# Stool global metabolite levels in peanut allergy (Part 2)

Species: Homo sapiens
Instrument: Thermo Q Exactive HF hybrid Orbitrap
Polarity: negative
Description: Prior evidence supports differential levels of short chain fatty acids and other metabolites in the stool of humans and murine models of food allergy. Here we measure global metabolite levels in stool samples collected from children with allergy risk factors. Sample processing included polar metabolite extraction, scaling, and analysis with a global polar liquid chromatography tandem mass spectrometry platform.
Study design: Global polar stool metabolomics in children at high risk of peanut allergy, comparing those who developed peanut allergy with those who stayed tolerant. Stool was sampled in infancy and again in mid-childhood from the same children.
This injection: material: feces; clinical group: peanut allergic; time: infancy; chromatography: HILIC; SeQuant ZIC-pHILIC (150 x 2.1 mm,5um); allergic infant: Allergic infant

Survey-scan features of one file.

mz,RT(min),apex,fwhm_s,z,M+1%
107.8844,4.11,8.4e4,13,-,-
296.1618,4.11,7.2e4,16,-,-
86.3669,4.11,6.0e4,13,-,-
101.0236,4.13,2.1e5,36,-,-
226.3184,4.13,1.8e5,13,-,-
227.9432,4.13,1.7e5,23,-,-
244.1123,4.13,1.1e5,8,-,-
235.1702,4.13,9.5e4,9,-,-
147.0653,4.16,1.6e5,23,-,-
91.0389,4.16,1.1e5,18,-,-
97.0284,4.16,1.0e5,16,-,-
197.1056,4.16,8.2e4,12,-,-
705.2854,4.16,8.0e4,6,-,-
109.0397,4.16,7.3e4,21,-,-
202.0719,4.18,1.0e5,8,-,-
162.0482,4.18,9.8e4,26,-,-
88.0393,4.18,8.2e4,11,-,-
262.0596,4.18,8.2e4,8,-,-
132.0481,4.18,7.5e4,5,-,-
171.1020,4.18,7.2e4,18,-,-
290.1245,4.21,1.5e5,46,-,-
147.0657,4.21,1.3e5,28,-,-
227.0050,4.21,8.0e4,18,-,-
194.0487,4.24,3.7e5,39,-,-
143.1070,4.24,2.3e5,14,-,-
103.0639,4.24,2.0e5,29,-,-
220.1788,4.24,1.9e5,18,-,-
133.0863,4.24,1.7e5,12,-,-
113.0234,4.24,1.3e5,11,-,-
276.1071,4.24,1.0e5,21,-,-
165.0401,4.24,8.4e4,23,-,-
238.0829,4.24,8.3e4,9,-,-
158.9243,4.27,2.1e5,11,-,-
216.0873,4.27,1.7e5,54,-,-
101.3012,4.27,1.2e5,34,-,-
116.0706,4.27,1.1e5,7,-,-
71.0127,4.27,9.3e4,11,-,-
135.0730,4.27,8.3e4,13,-,-
113.0598,4.30,1.9e5,16,-,-
156.0295,4.30,9.7e4,19,-,-
142.0501,4.30,6.4e4,29,-,-
101.0717,4.30,4.6e4,28,-,-
91.0382,4.33,1.1e5,15,-,-
199.0607,4.33,8.0e4,13,-,-
173.0449,4.33,7.1e4,10,-,-
262.0648,4.33,6.3e4,10,-,-
229.9616,4.35,1.8e5,18,-,-
143.0343,4.35,1.4e5,35,-,-
215.1397,4.35,1.4e5,10,-,-
325.1852,4.35,9.4e4,8,-,-
520.2778,4.35,8.5e4,24,-,-
132.0481,4.35,8.1e4,6,-,-
145.0501,4.35,4.8e4,23,-,-
93.0334,4.37,3.0e5,65,-,-
92.0575,4.37,2.3e5,38,-,-
285.1537,4.37,1.6e5,16,-,-
130.0863,4.37,1.2e5,6,-,-
655.3072,4.37,7.0e4,44,-,-
89.0597,4.37,6.3e4,11,-,-
438.2245,4.37,6.1e4,17,-,-
295.6091,4.37,5.4e4,10,-,-
238.0404,4.37,5.4e4,10,-,-
142.0724,4.40,3.1e5,23,-,-
180.0153,4.40,2.3e5,31,-,-
266.1397,4.40,1.5e5,26,-,-
218.6087,4.40,1.1e5,18,-,-
135.0723,4.40,1.1e5,32,-,-
91.0699,4.40,9.2e4,31,-,-
417.1759,4.40,7.8e4,21,-,-
159.0651,4.40,7.2e4,20,-,-
159.0850,4.40,7.2e4,13,-,-
177.0894,4.40,6.8e4,20,-,-
347.1462,4.40,6.0e4,17,-,-
143.1070,4.43,1.8e5,10,-,-
197.0927,4.43,1.5e5,35,-,-
143.0705,4.43,5.6e4,21,-,-
633.6144,4.43,5.5e4,17,-,-
162.9023,4.43,5.4e4,11,-,-
106.0401,4.46,2.2e5,13,-,-
225.6163,4.46,2.0e5,34,-,-
116.0708,4.46,1.6e5,13,-,-
196.4047,4.46,1.3e5,17,-,-
704.7834,4.46,1.2e5,8,-,-
143.1182,4.46,9.4e4,11,-,-
135.0162,4.46,9.4e4,31,-,-
101.0964,4.46,7.3e4,39,-,-
295.1118,4.46,7.2e4,17,-,-
296.1504,4.46,7.1e4,23,-,-
214.0718,4.46,6.5e4,13,-,-
226.1194,4.49,3.0e5,27,-,-
103.0644,4.49,1.7e5,10,-,-
138.0188,4.49,1.6e5,23,-,-
101.0700,4.49,9.3e4,21,-,-
304.1148,4.49,8.5e4,13,-,-
190.0059,4.49,5.6e4,28,-,-
101.0494,4.49,5.5e4,8,-,-
395.0504,4.49,4.9e4,37,-,-
159.0667,4.49,4.8e4,18,-,-
192.0496,4.51,1.8e5,34,-,-
183.0769,4.51,1.4e5,23,-,-
100.8190,4.51,1.1e5,23,-,-
381.2284,4.51,1.0e5,33,-,-
243.0807,4.51,8.4e4,22,-,-
243.1349,4.51,6.3e4,13,-,-
633.0404,4.51,6.0e4,21,-,-
358.1774,4.51,5.9e4,13,-,-
395.0536,4.51,5.8e4,17,-,-
395.3364,4.51,5.3e4,20,-,-
102.0447,4.51,5.0e4,15,-,-
532.0556,4.51,4.3e4,12,-,-
157.0778,4.54,2.0e5,23,-,-
83.0240,4.54,1.0e5,18,-,-
215.1399,4.54,8.2e4,17,-,-
159.1020,4.54,8.0e4,20,-,-
148.0398,4.54,6.2e4,8,-,-
95.9790,4.54,5.7e4,36,-,-
96.9762,4.54,4.9e4,22,-,-
649.3207,4.54,4.6e4,26,-,-
271.6257,4.57,1.8e5,18,-,-
100.9848,4.57,1.7e5,10,-,-
127.0506,4.57,1.5e5,13,-,-
300.3533,4.57,1.3e5,13,-,-
249.1354,4.57,1.2e5,26,-,-
165.9786,4.57,9.3e4,10,-,-
111.0191,4.57,9.0e4,13,-,-
99.0441,4.57,7.9e4,8,-,-
128.0345,4.57,7.2e4,20,-,-
144.0658,4.57,5.6e4,13,-,-
461.1852,4.57,4.9e4,10,-,-
475.2309,4.59,1.7e5,18,-,-
785.3077,4.59,9.9e4,18,-,-
337.1880,4.59,9.3e4,26,-,-
315.1646,4.59,8.5e4,23,-,-
554.2594,4.59,5.2e4,42,-,-
103.0390,4.59,4.8e4,20,-,-
207.7642,4.59,4.4e4,8,-,-
113.0235,4.62,1.5e5,22,-,-
116.9337,4.62,1.1e5,13,-,-
343.1986,4.62,1.1e5,34,-,-
243.0982,4.62,1.1e5,33,-,-
257.1141,4.62,1.0e5,46,-,-
167.0343,4.62,9.5e4,30,-,-
118.0581,4.62,9.1e4,13,-,-
215.1035,4.62,8.7e4,18,-,-
144.0450,4.62,8.3e4,15,-,-
242.0861,4.62,6.5e4,17,-,-
342.1670,4.62,6.2e4,18,-,-
535.2860,4.62,5.3e4,18,-,-
229.1190,4.62,5.2e4,17,-,-
106.0401,4.65,3.1e5,14,-,-
114.9353,4.65,2.9e5,17,-,-
114.0551,4.65,1.6e5,33,-,-
144.9748,4.65,1.5e5,22,-,-
469.2314,4.65,9.0e4,9,-,-
190.0070,4.65,6.6e4,25,-,-
223.0891,4.65,6.2e4,36,-,-
122.0238,4.65,5.5e4,10,-,-
552.2926,4.65,5.0e4,17,-,-
219.1101,4.65,5.0e4,13,-,-
181.5898,4.68,1.8e5,18,-,-
185.0924,4.68,1.3e5,25,-,-
300.1565,4.68,9.1e4,46,-,-
303.1536,4.68,6.2e4,30,-,-
131.0339,4.68,5.9e4,10,-,-
137.0237,4.68,5.6e4,13,-,-
143.0707,4.68,5.4e4,10,-,-
123.0556,4.68,4.9e4,10,-,-
322.1490,4.68,4.9e4,68,-,-
80.0106,4.68,4.6e4,41,-,-
227.0432,4.71,1.9e5,18,-,-
157.1227,4.71,1.8e5,38,-,-
192.0498,4.71,1.8e5,15,-,-
138.0190,4.71,1.7e5,17,-,-
364.1878,4.71,1.5e5,40,-,-
133.0862,4.71,1.2e5,41,-,-
199.1700,4.71,1.2e5,31,-,-
156.0296,4.71,1.1e5,17,-,-
285.0728,4.71,8.2e4,25,-,-
165.0663,4.71,7.5e4,20,-,-
167.0456,4.71,7.5e4,31,-,-
96.9689,4.71,7.3e4,23,-,-
455.2399,4.71,7.2e4,15,-,-
619.3102,4.71,6.7e4,22,-,-
279.0477,4.71,6.1e4,22,-,-
171.0657,4.71,5.2e4,12,-,-
230.0835,4.71,4.7e4,26,-,-
226.1081,4.71,4.4e4,20,-,-
233.1682,4.74,2.8e5,26,1,8
274.1198,4.74,2.6e5,26,-,-
100.9845,4.74,1.9e5,17,-,-
346.1618,4.74,1.8e5,33,-,-
330.1306,4.74,1.8e5,47,-,-
166.0537,4.74,1.7e5,56,-,-
467.2155,4.74,9.7e4,17,-,-
245.0930,4.74,9.3e4,33,-,-
123.9013,4.74,7.8e4,23,-,-
269.0455,4.74,6.7e4,26,-,-
116.9331,4.74,6.2e4,10,-,-
623.3058,4.74,6.2e4,7,-,-
116.0709,4.74,6.0e4,16,-,-
132.0558,4.74,5.4e4,17,-,-
304.0787,4.74,5.2e4,15,-,-
272.1612,4.74,5.2e4,35,-,-
713.6360,4.74,5.2e4,17,-,-
112.0394,4.74,5.1e4,18,-,-
232.2618,4.74,4.8e4,10,-,-
233.9512,4.74,4.8e4,8,-,-
189.0381,4.74,4.6e4,28,-,-
425.2817,4.74,4.6e4,20,-,-
216.1106,4.74,4.5e4,8,-,-
587.2942,4.74,4.5e4,26,-,-
233.0405,4.76,3.0e5,25,1,8
143.1070,4.76,1.6e5,23,-,-
452.2151,4.76,9.8e4,20,-,-
225.1012,4.76,6.3e4,19,-,-
167.0345,4.76,5.6e4,11,-,-
131.0341,4.76,5.3e4,20,-,-
219.1310,4.76,5.1e4,8,-,-
117.0317,4.76,4.7e4,16,-,-
361.1610,4.76,4.6e4,33,-,-
454.2197,4.76,4.5e4,20,-,-
233.1702,4.79,1.6e5,20,-,-
118.0582,4.79,1.1e5,10,-,-
202.1279,4.79,7.9e4,16,-,-
381.1780,4.79,6.9e4,28,-,-
230.0789,4.79,6.5e4,35,-,-
448.2297,4.79,4.6e4,22,-,-
96.2220,4.79,4.3e4,40,-,-
298.1408,4.82,3.6e5,66,1,17
234.1015,4.82,2.8e5,16,-,-
153.0663,4.82,2.7e5,33,-,-
357.1319,4.82,1.4e5,35,-,-
113.0236,4.82,1.2e5,18,-,-
130.0865,4.82,1.1e5,30,-,-
220.1785,4.82,1.1e5,26,-,-
152.9856,4.82,9.8e4,8,-,-
249.0854,4.82,9.6e4,16,-,-
177.0895,4.82,6.2e4,11,-,-
257.0775,4.82,6.1e4,10,-,-
225.1128,4.82,6.0e4,10,-,-
202.1081,4.82,5.2e4,15,-,-
409.1732,4.82,4.9e4,22,-,-
243.1234,4.84,3.3e5,104,-,-
461.2151,4.84,2.4e5,21,-,-
286.1772,4.84,2.0e5,36,-,-
129.0547,4.84,1.5e5,36,-,-
87.0077,4.84,1.5e5,18,-,-
144.9747,4.84,1.3e5,18,-,-
95.0240,4.84,1.2e5,20,-,-
83.0240,4.84,1.2e5,16,-,-
143.0343,4.84,1.2e5,24,-,-
101.0230,4.84,1.0e5,53,-,-
152.0822,4.84,1.0e5,15,-,-
375.1775,4.84,7.6e4,15,-,-
457.2205,4.84,6.6e4,10,-,-
151.0392,4.84,6.4e4,11,-,-
324.1927,4.84,6.0e4,37,-,-
251.1122,4.84,5.9e4,10,-,-
542.7324,4.84,5.8e4,20,-,-
91.0390,4.84,5.8e4,7,-,-
296.0997,4.84,5.7e4,10,-,-
275.1232,4.84,5.6e4,16,-,-
249.1171,4.84,5.6e4,7,-,-
102.0549,4.84,5.5e4,16,-,-
157.0864,4.84,4.9e4,21,-,-
349.1515,4.84,4.8e4,18,-,-
233.0386,4.87,2.3e5,20,-,-
125.0595,4.87,1.4e5,11,-,-
215.7765,4.87,1.1e5,10,-,-
713.6282,4.87,6.1e4,20,-,-
83.0127,4.87,5.7e4,18,-,-
466.2312,4.87,5.1e4,16,-,-
469.1940,4.87,4.9e4,15,-,-
575.2573,4.87,4.9e4,11,-,-
399.1884,4.87,4.8e4,13,-,-
74.9896,4.87,4.7e4,38,-,-
127.0506,4.87,4.6e4,8,-,-
736.2717,4.87,4.5e4,7,-,-
487.1866,4.87,4.3e4,23,-,-
176.0381,4.90,3.7e5,35,-,-
389.1549,4.90,1.6e5,43,-,-
234.0803,4.90,1.3e5,38,-,-
244.1125,4.90,1.0e5,30,-,-
235.1081,4.90,8.1e4,22,-,-
250.1044,4.90,5.7e4,13,-,-
115.0394,4.90,4.3e4,7,-,-
248.1138,4.93,3.6e5,26,-,-
341.1718,4.93,3.2e5,30,1,25
151.0504,4.93,3.0e5,11,-,-
102.0632,4.93,2.0e5,6,-,-
283.2642,4.93,1.7e5,78,-,-
129.0550,4.93,1.4e5,20,-,-
300.1352,4.93,1.2e5,36,-,-
126.0162,4.93,1.1e5,13,-,-
301.1039,4.93,8.3e4,25,-,-
224.0433,4.93,8.2e4,20,-,-
194.0453,4.93,6.8e4,18,-,-
712.9438,4.93,6.4e4,21,-,-
267.1461,4.93,6.4e4,5,-,-
245.1142,4.93,6.0e4,15,-,-
143.1072,4.95,1.7e5,8,-,-
421.2092,4.95,1.5e5,55,-,-
325.1600,4.95,1.1e5,35,-,-
705.2868,4.95,9.9e4,8,-,-
75.0440,4.95,6.4e4,13,-,-
229.1107,4.95,6.3e4,22,-,-
439.2702,4.95,6.0e4,11,-,-
107.8693,4.95,5.7e4,16,-,-
86.3562,4.95,5.5e4,8,-,-
121.7765,4.95,5.1e4,15,-,-
106.0399,4.98,3.5e5,6,-,-
229.5823,4.98,3.4e5,26,-,-
125.0092,4.98,1.8e5,18,-,-
220.0613,4.98,1.3e5,46,-,-
624.2586,4.98,8.4e4,22,-,-
126.0551,4.98,7.8e4,30,-,-
114.0186,4.98,7.3e4,13,-,-
145.0501,4.98,6.4e4,35,-,-
233.1544,4.98,6.3e4,11,-,-
144.0658,5.01,3.0e5,23,-,-
227.1670,5.01,2.6e5,47,-,-
261.0627,5.01,1.2e5,10,-,-
177.5866,5.01,9.4e4,6,-,-
291.1028,5.01,6.8e4,46,-,-
151.0507,5.03,2.7e5,10,-,-
212.1034,5.03,2.0e5,26,-,-
87.0079,5.03,1.9e5,11,-,-
359.1572,5.03,1.7e5,13,-,-
125.0601,5.03,1.6e5,13,-,-
425.2041,5.03,1.2e5,26,-,-
735.2692,5.03,1.1e5,30,-,-
241.1441,5.03,7.5e4,11,-,-
183.1132,5.06,2.5e5,43,-,-
716.2953,5.06,2.0e5,37,-,-
143.1070,5.06,1.6e5,13,-,-
253.2029,5.06,1.2e5,30,-,-
169.7702,5.06,1.1e5,23,-,-
571.2977,5.06,1.1e5,17,-,-
220.1791,5.06,1.0e5,13,-,-
120.0195,5.06,9.8e4,15,-,-
77.9375,5.06,7.4e4,13,-,-
87.0537,5.09,1.8e5,30,-,-
144.9748,5.09,1.5e5,20,-,-
302.1718,5.12,1.8e5,33,-,-
131.0705,5.12,1.5e5,10,-,-
130.0865,5.12,1.0e5,15,-,-
121.0121,5.12,9.5e4,10,-,-
474.2083,5.12,9.0e4,12,-,-
581.2088,5.12,4.8e4,20,-,-
153.0663,5.15,1.8e5,15,-,-
133.0863,5.15,1.6e5,15,-,-
357.1423,5.15,1.4e5,9,-,-
941.3961,5.15,1.3e5,23,-,-
500.2367,5.15,1.2e5,22,-,-
381.1778,5.15,1.2e5,17,-,-
107.8730,5.15,6.3e4,18,-,-
121.7786,5.15,5.1e4,15,-,-
87.0522,5.18,3.2e5,33,-,-
386.1717,5.18,3.0e5,30,-,-
87.0355,5.18,3.0e5,22,-,-
424.2785,5.18,2.3e5,74,-,-
236.5997,5.18,2.3e5,26,-,-
87.0345,5.18,1.7e5,28,-,-
121.0285,5.18,1.5e5,35,-,-
565.2141,5.18,1.4e5,12,-,-
395.1939,5.18,1.4e5,17,-,-
481.2415,5.20,2.8e5,20,-,-
210.1241,5.20,2.6e5,30,-,-
115.0757,5.20,2.1e5,10,-,-
183.0768,5.20,1.4e5,30,-,-
253.0573,5.20,1.3e5,20,-,-
557.2823,5.20,8.8e4,33,-,-
86.3605,5.20,8.1e4,19,-,-
77.9411,5.20,6.6e4,10,-,-
159.0617,5.20,4.9e4,12,-,-
87.0146,5.23,3.4e5,19,-,-
107.8765,5.23,9.5e4,14,-,-
77.9407,5.23,9.2e4,10,-,-
121.7829,5.23,7.9e4,12,-,-
314.1722,5.23,4.3e4,30,-,-
122.0237,5.26,3.6e5,8,-,-
87.0735,5.26,3.1e5,18,-,-
261.0879,5.26,2.6e5,38,-,-
487.2370,5.26,2.2e5,17,1,23
214.1273,5.26,1.1e5,7,-,-
87.0547,5.26,1.0e5,23,-,-
704.2816,5.29,3.1e5,36,-,-
556.2633,5.29,1.9e5,15,-,-
228.1005,5.29,1.8e5,40,-,-
177.0396,5.29,1.5e5,8,-,-
275.1124,5.29,1.4e5,25,-,-
254.1273,5.29,1.4e5,25,-,-
262.5711,5.29,1.0e5,15,-,-
466.2304,5.29,1.0e5,10,-,-
253.2050,5.29,7.7e4,12,-,-
86.3617,5.29,4.9e4,10,-,-
85.0284,5.31,2.4e5,15,-,-
193.9946,5.31,1.4e5,22,-,-
111.0185,5.31,1.4e5,7,-,-
215.7770,5.31,1.4e5,17,-,-
